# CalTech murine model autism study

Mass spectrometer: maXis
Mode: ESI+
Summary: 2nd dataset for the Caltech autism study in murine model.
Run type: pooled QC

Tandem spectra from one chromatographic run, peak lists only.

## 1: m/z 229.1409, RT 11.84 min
118.9640 9
142.9913 13
163.9745 9
165.9539 8
167.0593 8
181.9751 9
184.8576 8
186.9782 10
211.1221 12
229.1407 100

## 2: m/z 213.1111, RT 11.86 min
120.0583 9
130.0863 18
145.0401 6
156.0956 6
213.1117 100

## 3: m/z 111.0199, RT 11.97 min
88.0036 100
88.9999 14
97.0103 35
98.0084 18
106.0160 44
109.0175 29

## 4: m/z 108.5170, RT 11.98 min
80.9396 60
99.5239 100
108.5169 53

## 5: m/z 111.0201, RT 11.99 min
87.8798 23
96.0654 23
97.0071 23
100.0131 26
104.0291 14
106.0158 100
109.0225 64
109.1149 9
111.0236 44

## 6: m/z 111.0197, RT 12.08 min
78.9997 19
87.9739 22
88.0028 37
97.0087 100
100.0132 20
101.0111 17
106.0146 70

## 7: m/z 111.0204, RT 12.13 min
88.0032 71
96.0084 14
97.0093 100
98.0011 25
106.0153 63
109.0140 39

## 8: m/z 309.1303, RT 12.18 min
115.0573 9
172.0375 8
179.1839 10
184.8916 6
221.0764 7
235.1057 7
273.1344 9
307.1479 10
307.1911 15
309.1309 100

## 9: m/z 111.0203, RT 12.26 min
78.9995 17
88.0051 100
97.0080 99
97.9999 10
106.0147 98
109.0157 22

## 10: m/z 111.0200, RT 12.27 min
88.0041 37
97.0111 100
98.0101 21
100.0142 32
101.9488 23
106.0153 44
107.0143 16
109.0119 22
111.0202 24

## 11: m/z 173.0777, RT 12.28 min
114.0467 9
118.0837 18
129.9802 7
130.0611 35
146.0699 8
173.0781 100

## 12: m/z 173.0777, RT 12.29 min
100.0773 9
118.9699 6
130.0608 23
158.0687 8
173.0771 100

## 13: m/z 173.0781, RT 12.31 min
112.0507 7
130.0588 19
131.0665 9
148.0400 5
173.0786 100

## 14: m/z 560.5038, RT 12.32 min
226.9509 2
237.8662 1
282.2700 2
395.0457 1
408.2249 1
423.0315 1
442.3285 1
557.4388 1
558.2955 1
560.5013 100

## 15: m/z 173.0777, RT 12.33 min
130.0624 21
133.0842 6
136.1175 9
173.0774 100

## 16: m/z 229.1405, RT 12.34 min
118.9632 17
118.9892 9
119.9779 6
126.9693 8
147.0909 6
149.0826 5
163.9666 10
186.9865 10
204.9889 6
229.1403 100

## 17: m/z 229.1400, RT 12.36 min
90.9694 4
118.9684 4
127.9742 5
158.9609 4
163.9666 11
165.9605 4
181.9748 11
184.8914 6
186.9834 14
229.1400 100

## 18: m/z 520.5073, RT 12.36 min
188.8932 4
256.2634 7
264.2681 100
265.2722 10
282.2794 11
283.2775 8
520.5115 62

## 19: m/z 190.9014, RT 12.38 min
87.9776 37
104.0073 100
107.0605 45
121.1009 38
131.0654 45
135.0766 47
149.0890 42
172.0884 40
174.0829 57
190.8999 90

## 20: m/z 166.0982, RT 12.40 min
83.0590 7
84.0785 5
107.9679 8
109.0734 6
122.9317 5
123.0897 5
124.0856 63
125.0863 5
147.0672 8
166.0970 100

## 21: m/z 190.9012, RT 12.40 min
107.0579 100
111.0887 25
125.0717 42
133.0616 25
150.0887 37
164.0981 20
190.9047 95

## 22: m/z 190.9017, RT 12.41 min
80.9488 100
104.0080 47
107.0576 49
119.0883 55
121.9653 58
122.9587 38
126.0714 45
147.0901 45
149.9494 55
152.1057 45

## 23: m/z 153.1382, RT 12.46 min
95.0493 4
110.9988 4
125.0802 6
126.0925 6
136.0812 4
153.1360 100

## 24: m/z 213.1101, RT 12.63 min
130.0842 11
131.0760 6
142.9983 8
169.0946 7
170.1936 7
188.9695 6
213.1131 100

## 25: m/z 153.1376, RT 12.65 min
99.0793 5
121.0231 8
124.0752 4
125.1039 7
126.0674 6
135.0524 4
135.0901 7
138.0901 7
153.1364 100

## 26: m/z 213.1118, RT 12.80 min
130.0883 9
136.0418 7
154.0965 12
173.0930 5
188.9164 9
213.1115 100

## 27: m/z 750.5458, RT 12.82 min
184.0716 27
361.2707 21
390.2732 22
577.5244 21
609.5203 37
613.4811 24
711.3913 20
747.5121 37
748.5189 76
750.5371 100

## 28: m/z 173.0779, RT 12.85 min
90.9752 5
118.9632 5
130.0589 15
145.0392 3
158.0977 4
173.0778 100

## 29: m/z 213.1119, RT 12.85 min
124.0838 8
130.0925 10
145.0752 14
167.0373 8
193.9758 5
195.1163 7
197.1104 8
198.1064 6
213.1124 100

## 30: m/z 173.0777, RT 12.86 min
130.0398 6
130.0604 16
173.0770 100

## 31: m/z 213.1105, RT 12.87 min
121.0680 7
130.0920 12
170.9113 9
173.0934 7
177.1171 7
213.1107 100

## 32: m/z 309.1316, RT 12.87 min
154.1750 14
185.8895 12
197.0912 10
225.1458 12
227.1408 11
270.9820 11
274.0770 17
291.2887 17
307.1657 9
309.1281 100

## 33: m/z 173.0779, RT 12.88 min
90.9787 4
100.0737 4
105.0390 4
128.1071 2
130.0600 11
173.0772 100

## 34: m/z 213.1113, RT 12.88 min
130.0648 6
213.1121 100

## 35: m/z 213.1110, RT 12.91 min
130.0878 13
132.0705 10
141.0751 17
172.0863 9
184.0276 13
195.1325 10
213.1098 100

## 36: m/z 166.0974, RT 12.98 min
124.0876 70
125.0810 7
126.0894 17
137.1093 9
138.0933 6
148.0758 8
149.0605 3
149.0970 9
150.9976 8
166.1001 100

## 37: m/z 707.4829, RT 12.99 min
184.0732 27
185.0750 5
639.4958 100
640.3893 5
640.4980 24
641.5074 7
704.5771 8
705.4711 7

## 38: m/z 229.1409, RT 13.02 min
122.0731 3
129.9697 3
142.9979 4
146.9602 4
148.0901 4
163.9642 6
181.9734 5
186.9832 11
189.1149 3
229.1408 100

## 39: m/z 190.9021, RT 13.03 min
108.9019 37
131.0832 80
131.9551 80
133.0689 67
147.0783 100
149.9134 50
150.0820 93
173.0685 87

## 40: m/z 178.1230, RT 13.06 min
91.0594 97
120.0504 41
121.0727 100
136.0817 84
161.1075 72
176.1135 78

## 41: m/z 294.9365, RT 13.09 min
90.9783 40
158.9613 38
217.1315 14
226.9471 100
247.1409 13
254.1047 16
275.1281 14
293.1342 26
293.1682 27
293.2102 13

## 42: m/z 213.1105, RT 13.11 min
130.0843 12
131.0596 10
195.1243 8
199.0927 7
213.1111 100

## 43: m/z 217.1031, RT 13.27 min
80.9420 6
82.9411 3
135.0551 4
151.9399 5
156.0807 4
160.1050 4
162.0805 5
174.1051 6
200.1188 3
217.1030 100

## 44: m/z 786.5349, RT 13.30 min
123.0911 9
124.0872 100
125.0824 13
184.0735 16
782.5688 7
783.5792 7

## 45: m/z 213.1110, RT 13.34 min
85.0372 4
101.0708 5
107.0564 4
114.1304 5
130.0763 4
148.0957 5
155.8920 5
159.0869 4
197.0980 5
213.1116 100

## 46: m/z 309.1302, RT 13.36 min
80.9463 19
83.0160 14
91.9804 14
140.9710 13
172.9740 13
223.1017 12
225.1022 12
231.9500 12
242.8505 14
309.1291 100

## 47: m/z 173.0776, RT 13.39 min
130.0608 8
173.0788 100

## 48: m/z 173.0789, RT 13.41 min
130.0614 18
173.0787 100

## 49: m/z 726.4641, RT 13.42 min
685.4363 100
686.4388 51
687.4411 11

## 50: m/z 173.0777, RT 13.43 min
130.0593 12
131.0715 4
146.0768 6
157.0876 5
173.0771 100

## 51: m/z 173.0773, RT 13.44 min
132.0670 5
173.0758 100

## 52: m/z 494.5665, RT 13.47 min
101.0756 1
104.1068 1
142.9540 1
158.9663 2
200.2047 1
267.0589 1
326.8708 2
356.0629 2
436.2496 2
494.5654 100

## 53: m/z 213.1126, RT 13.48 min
130.0910 7
196.0087 5
213.1114 100

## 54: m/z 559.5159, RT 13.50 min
218.9233 2
226.9421 2
289.0712 2
352.8086 3
412.0822 2
458.8105 3
492.9100 2
500.4417 2
557.3028 2
559.5168 100

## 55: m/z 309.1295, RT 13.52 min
90.9762 9
107.0767 6
125.1317 7
163.0013 13
184.8891 7
197.0762 7
233.0764 8
265.1386 8
307.2205 10
309.1276 100

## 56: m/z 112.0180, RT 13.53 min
88.0027 100
89.0001 72
97.0105 30
100.0127 55
106.0145 70
107.0133 24
109.0157 67

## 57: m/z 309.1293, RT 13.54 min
125.9513 10
138.9004 10
140.0011 10
141.9754 10
180.0808 11
213.1023 13
243.9445 12
249.1554 11
268.3093 11
309.1259 100

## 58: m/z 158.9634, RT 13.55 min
90.9757 100
117.0551 8
141.0914 6
158.9616 4

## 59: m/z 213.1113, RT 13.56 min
129.0511 7
137.0758 12
145.0311 9
154.0417 8
172.0710 8
173.0926 10
213.1118 100

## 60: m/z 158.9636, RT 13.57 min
90.9747 100
158.9605 13

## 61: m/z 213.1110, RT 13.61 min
87.9783 3
129.0502 5
156.0882 5
164.9875 7
172.0841 7
179.0863 7
185.0649 5
213.1118 100

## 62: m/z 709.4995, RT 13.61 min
90.9760 10
184.0737 6
641.5081 100
642.5140 37
705.7969 7
706.1368 14
706.4783 6
706.8107 5
707.4811 6
709.4889 6

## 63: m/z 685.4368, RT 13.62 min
615.4955 70
616.5002 31
617.5009 8
629.1140 3
683.0076 3
683.1981 4
683.4171 4
685.4369 100

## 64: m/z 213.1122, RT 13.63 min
87.0189 9
130.0873 34
173.0918 9
185.0728 7
213.1119 100

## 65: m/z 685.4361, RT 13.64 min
615.4951 100
616.5022 40
617.5009 14
685.4354 73

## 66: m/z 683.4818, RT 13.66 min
615.4969 100
616.5042 39
617.5063 5

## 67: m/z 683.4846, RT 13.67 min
615.4967 100
616.4990 33
617.5116 7

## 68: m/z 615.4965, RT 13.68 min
115.9697 3
123.0337 4
253.1056 4
313.1628 4
433.1888 3
611.9209 3
612.9162 4
613.2940 3
613.7141 3
615.4954 100

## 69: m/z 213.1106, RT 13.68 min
85.0284 10
115.9659 5
130.0832 8
170.1913 10
213.1109 100

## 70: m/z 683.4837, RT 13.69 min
615.4960 100
616.5022 28
617.5036 7

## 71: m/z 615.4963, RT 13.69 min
80.9468 6
175.1521 4
269.3082 4
313.2901 4
337.2774 5
359.2440 4
531.9753 5
572.2258 4
613.8902 5
615.4932 100

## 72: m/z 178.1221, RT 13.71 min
119.0471 7
122.9425 7
134.0767 10
136.0883 11
153.9366 5
159.9492 9
161.0567 6
161.1044 5
178.1247 100

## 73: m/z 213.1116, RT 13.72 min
85.1029 16
122.8387 14
130.0907 25
131.0987 8
149.0950 15
169.0834 7
174.1003 9
178.0892 9
187.1234 7
213.1110 100

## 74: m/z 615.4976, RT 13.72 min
279.1223 8
339.2425 12
351.1310 10
378.2569 10
436.9813 10
498.7860 9
527.3492 10
612.5027 19
613.3807 18
615.4960 100

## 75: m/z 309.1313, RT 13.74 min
117.9607 7
207.0925 14
214.0693 9
236.1357 10
237.1467 11
243.9751 9
260.8925 10
271.7896 14
307.1609 28
309.1331 100

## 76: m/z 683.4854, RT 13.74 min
90.9746 7
615.4940 100
616.5013 35
617.5005 4
618.5120 5
681.5033 4

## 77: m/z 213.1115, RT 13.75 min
129.0444 5
130.0852 15
137.0458 4
142.9914 6
151.0862 5
170.1934 9
204.1013 8
213.1104 100

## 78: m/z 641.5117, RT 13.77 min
117.9591 3
283.2688 3
318.9922 4
339.2908 4
377.0664 4
382.4196 4
557.3612 4
638.6337 3
638.6836 4
641.5134 100

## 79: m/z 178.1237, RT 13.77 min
110.0640 8
119.0517 31
135.0515 8
136.0875 8
137.0705 9
138.0246 8
150.0802 5
153.9381 6
160.0790 5
178.1206 100

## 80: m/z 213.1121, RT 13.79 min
119.0641 4
130.0823 4
144.9964 5
173.0936 6
188.9404 4
195.1318 5
196.1306 4
197.1129 3
205.9809 7
213.1140 100

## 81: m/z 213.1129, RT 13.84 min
97.0972 6
130.0815 6
156.0795 6
213.1116 100

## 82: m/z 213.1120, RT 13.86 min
84.8648 7
130.0711 6
139.0521 5
148.9823 4
168.0900 8
171.0738 3
179.1000 11
194.0889 4
195.1272 10
213.1101 100

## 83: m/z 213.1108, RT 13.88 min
90.9751 5
130.0844 31
130.9674 10
170.1939 8
172.0693 11
173.0414 11
174.1194 7
185.0532 12
213.1114 100

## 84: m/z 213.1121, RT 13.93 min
127.0320 9
130.0874 8
165.0951 6
174.1123 10
195.1289 9
197.1092 9
199.9918 4
213.1124 100

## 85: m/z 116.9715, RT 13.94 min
75.0534 12
116.9725 100

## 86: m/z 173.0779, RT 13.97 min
130.0624 19
131.0643 7
133.0777 5
133.9275 8
157.0705 5
173.0791 100

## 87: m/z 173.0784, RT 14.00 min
142.0426 6
148.0865 5
151.9402 6
173.0797 100

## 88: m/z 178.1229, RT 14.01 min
91.0551 7
97.0774 9
119.0474 22
122.0647 15
136.0850 9
149.0826 10
178.1244 100

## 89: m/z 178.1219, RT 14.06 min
75.0551 11
101.0025 6
115.0533 10
119.0256 8
119.0490 5
121.0744 8
133.0734 6
136.0476 7
178.1243 100

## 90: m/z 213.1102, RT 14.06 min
134.0910 8
137.0958 7
153.0945 4
161.8551 4
172.0837 6
185.0517 7
195.1223 4
213.1102 100

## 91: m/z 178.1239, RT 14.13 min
91.0538 6
119.0508 15
121.0759 11
123.0643 6
135.0859 7
136.0905 5
137.1024 7
160.0761 5
178.1248 100

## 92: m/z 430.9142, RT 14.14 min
90.9753 44
147.0027 9
158.9633 29
226.9504 100
294.9347 15
317.1000 10
346.9654 9
362.9355 12
428.2970 9
429.2957 12

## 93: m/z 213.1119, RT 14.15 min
100.0229 8
101.0711 6
130.0858 6
173.0963 4
213.1123 100

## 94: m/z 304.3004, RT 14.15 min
80.9475 7
91.0545 17
190.0226 8
212.2369 15
213.2342 5
215.0698 7
215.8851 5
258.0181 7
302.1893 9
304.2970 100

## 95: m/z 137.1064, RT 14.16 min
82.0631 10
110.0570 9
119.0391 6
137.1065 100

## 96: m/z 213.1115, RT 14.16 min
85.0524 7
130.0861 20
172.0781 5
172.9961 6
178.0672 4
184.0261 8
200.0937 4
213.1127 100

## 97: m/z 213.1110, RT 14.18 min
112.0763 7
130.0859 18
186.0921 7
213.1120 100

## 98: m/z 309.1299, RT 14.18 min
80.9456 7
107.9644 7
131.0561 7
149.0929 7
211.0462 8
241.0505 13
267.1622 11
292.0931 7
307.2144 16
309.1322 100

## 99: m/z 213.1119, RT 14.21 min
130.0882 20
132.0706 9
160.0773 7
171.0717 6
184.1658 9
196.1349 9
197.1075 9
213.1098 100

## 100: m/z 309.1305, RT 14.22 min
107.9705 8
123.0389 8
137.0585 11
140.9754 8
230.2004 10
241.0123 10
242.8544 9
243.0245 9
288.1104 10
309.1286 100

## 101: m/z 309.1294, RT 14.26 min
90.9750 13
101.0712 14
102.0733 13
107.9682 14
124.0872 10
162.9931 22
168.1330 12
181.1013 15
196.1824 11
309.1313 100

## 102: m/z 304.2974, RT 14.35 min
90.9784 11
91.0557 44
167.0031 6
190.0172 16
212.2430 25
223.0696 9
238.9040 6
261.8947 7
265.0855 6
304.3009 100

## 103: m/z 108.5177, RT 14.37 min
80.0477 100

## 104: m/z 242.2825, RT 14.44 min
106.9517 9
139.0951 12
158.9603 9
164.1524 9
166.0726 8
175.0429 11
200.1185 9
202.0943 9
216.1226 11
242.2851 100

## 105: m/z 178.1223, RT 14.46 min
77.0034 7
84.0595 4
91.0546 6
110.0835 7
119.0470 13
134.0695 8
154.0973 10
162.1074 6
178.1250 100

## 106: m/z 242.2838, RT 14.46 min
107.9656 24
151.9856 11
158.9659 39
161.9605 10
162.8981 12
175.9592 16
179.9782 10
182.1949 12
202.9944 11
242.2819 100

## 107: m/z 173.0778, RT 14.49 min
132.0571 5
133.9764 7
134.0985 5
173.0782 100

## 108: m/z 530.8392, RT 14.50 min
90.9787 30
127.0847 11
158.9618 12
190.8811 11
226.0389 11
226.9497 100
291.9918 10
459.2983 14
528.4157 11
528.7068 11

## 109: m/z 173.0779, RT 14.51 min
87.0432 8
117.0607 6
173.0773 100

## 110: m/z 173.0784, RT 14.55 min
90.9858 6
114.0668 5
130.0631 26
155.0596 4
159.1049 5
173.0775 100

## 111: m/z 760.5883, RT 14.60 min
184.0726 100
185.0741 4
757.5599 5
760.5865 32

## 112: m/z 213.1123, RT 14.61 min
129.0460 4
130.0630 4
130.0834 10
131.0763 5
173.0670 4
173.0962 8
195.1306 3
197.0290 4
213.1105 100

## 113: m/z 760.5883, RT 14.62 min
125.0001 4
146.9807 4
184.0734 100
185.0776 5
757.5527 8
758.5751 5
760.5876 48

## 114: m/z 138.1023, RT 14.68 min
96.0783 6
110.0774 8
116.9732 4
121.0754 5
138.0999 100

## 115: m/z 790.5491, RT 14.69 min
184.0720 100
185.0738 8
605.5459 29
606.5564 16
649.5173 8
651.5289 7
748.4994 7
786.6028 8
787.6095 9
788.6038 12

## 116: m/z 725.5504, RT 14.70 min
146.9796 43
184.0712 41
226.9527 23
363.2849 24
542.4859 61
543.4955 52
666.4839 89
667.4774 20
668.5016 20
725.5528 100

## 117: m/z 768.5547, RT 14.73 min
120.9660 9
164.0093 11
184.0723 42
226.9507 11
341.3038 18
627.5315 100
628.5358 27
629.5465 16
766.5411 10
768.5569 59

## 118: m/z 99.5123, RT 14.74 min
78.9991 21
88.0048 45
97.0092 100
98.0082 19
